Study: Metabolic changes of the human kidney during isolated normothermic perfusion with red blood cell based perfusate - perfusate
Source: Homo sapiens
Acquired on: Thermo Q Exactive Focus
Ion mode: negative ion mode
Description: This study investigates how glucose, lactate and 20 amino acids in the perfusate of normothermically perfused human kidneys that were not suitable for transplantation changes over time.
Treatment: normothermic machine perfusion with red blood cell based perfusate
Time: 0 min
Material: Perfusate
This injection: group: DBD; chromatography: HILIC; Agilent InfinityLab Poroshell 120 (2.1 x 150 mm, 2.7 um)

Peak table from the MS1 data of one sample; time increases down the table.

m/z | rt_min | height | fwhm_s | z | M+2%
143.144 | 1.83 | 9.6e4 | 4 | - | -
178.844 | 1.83 | 9.1e4 | 9 | - | -
407.033 | 1.83 | 8.7e4 | 12 | - | -
229.119 | 1.83 | 6.5e4 | 12 | - | -
233.811 | 1.83 | 5.5e4 | 7 | - | -
161.072 | 1.83 | 4.2e4 | 21 | - | -
243.018 | 1.83 | 3.6e4 | 7 | - | -
189.113 | 1.83 | 1.8e5 | 9 | - | -
155.108 | 1.83 | 4.0e4 | 8 | - | -
141.868 | 1.83 | 3.9e4 | 10 | - | -
309.156 | 1.84 | 1.3e5 | 6 | - | -
211.095 | 1.84 | 1.0e5 | 5 | - | -
143.072 | 1.84 | 9.9e4 | 2 | - | -
180.842 | 1.84 | 9.2e4 | 10 | - | -
311.135 | 1.84 | 7.4e4 | 3 | - | -
241.085 | 1.84 | 6.6e4 | 5 | - | -
163.076 | 1.84 | 6.3e4 | 6 | - | -
146.115 | 1.84 | 5.6e4 | 6 | - | -
144.364 | 1.84 | 4.3e4 | 9 | - | -
140.009 | 1.84 | 4.0e4 | 12 | - | -
217.144 | 1.84 | 3.9e4 | 9 | - | -
409.029 | 1.84 | 3.7e4 | 12 | - | -
143.868 | 1.84 | 3.6e4 | 6 | - | -
183.139 | 1.84 | 3.1e4 | 8 | - | -
327.129 | 1.84 | 2.9e4 | 2 | - | -
309.204 | 1.84 | 1.3e5 | 2 | - | -
235.809 | 1.84 | 7.0e4 | 7 | - | -
305.198 | 1.84 | 5.0e4 | 5 | - | -
207.089 | 1.84 | 3.4e4 | 14 | - | -
139.017 | 1.84 | 2.9e4 | 17 | - | -
188.083 | 1.84 | 2.8e4 | 5 | - | -
277.202 | 1.85 | 5.8e4 | 4 | - | -
215.138 | 1.85 | 4.8e4 | 24 | - | -
156.012 | 1.85 | 4.0e4 | 24 | - | -
159.066 | 1.85 | 3.9e4 | 4 | - | -
333.131 | 1.85 | 3.8e4 | 19 | - | -
140.920 | 1.85 | 3.5e4 | 3 | - | -
189.140 | 1.85 | 1.2e5 | 12 | - | -
175.124 | 1.85 | 8.0e4 | 19 | - | -
95.025 | 1.85 | 5.6e4 | 9 | - | -
